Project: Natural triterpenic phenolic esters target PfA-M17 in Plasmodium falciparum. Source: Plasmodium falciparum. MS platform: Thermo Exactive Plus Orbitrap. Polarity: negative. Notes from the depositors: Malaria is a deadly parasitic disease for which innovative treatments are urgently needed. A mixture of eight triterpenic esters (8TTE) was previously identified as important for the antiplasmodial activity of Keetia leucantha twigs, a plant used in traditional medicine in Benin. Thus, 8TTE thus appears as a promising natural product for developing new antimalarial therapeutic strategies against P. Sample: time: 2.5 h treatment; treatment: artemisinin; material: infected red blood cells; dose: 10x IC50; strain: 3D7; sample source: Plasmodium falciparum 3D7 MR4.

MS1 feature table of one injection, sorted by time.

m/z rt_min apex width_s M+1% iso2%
265.180 19.54 7.6e5 8 - -
591.436 19.54 7.2e5 6 - -
582.410 19.54 6.4e5 5 - -
564.399 19.54 6.4e5 6 - -
527.405 19.54 5.9e5 5 - -
550.421 19.54 5.8e5 5 - -
589.383 19.54 5.3e5 3 - -
557.415 19.54 4.8e5 5 - -
585.410 19.54 4.4e5 4 - -
551.405 19.55 3.1e6 10 28 -
568.431 19.55 2.7e6 6 32 -
633.446 19.55 2.5e6 4 37 -
316.227 19.55 1.3e6 6 29 -
422.290 19.55 1.1e6 6 23 -
330.208 19.55 7.6e5 4 - -
620.462 19.55 7.3e5 6 45 -
552.436 19.55 5.5e5 7 - -
318.227 19.56 2.2e6 6 17 -
619.431 19.56 2.0e6 4 27 -
370.214 19.56 1.6e6 6 30 37
374.215 19.56 1.4e6 5 - -
373.220 19.56 6.9e5 8 - -
258.206 19.56 6.3e5 5 - -
495.342 19.56 6.3e5 12 - -
622.478 19.56 5.2e5 8 - -
606.447 19.56 5.1e5 7 - -
747.562 19.56 4.9e5 3 - -
596.507 19.56 4.6e5 6 - -
515.368 19.56 4.5e5 6 - -
662.545 19.56 4.5e5 3 - -
527.368 19.56 4.3e5 9 - -
565.384 19.56 4.1e5 6 - -
385.306 19.57 4.2e6 5 25 -
539.405 19.57 1.5e6 6 30 -
661.550 19.57 1.5e6 5 32 -
569.416 19.57 1.1e6 6 28 -
649.441 19.57 5.5e5 7 - -
494.395 19.57 4.8e5 8 - -
269.222 19.57 4.4e5 15 - -
332.222 19.58 2.0e6 5 20 -
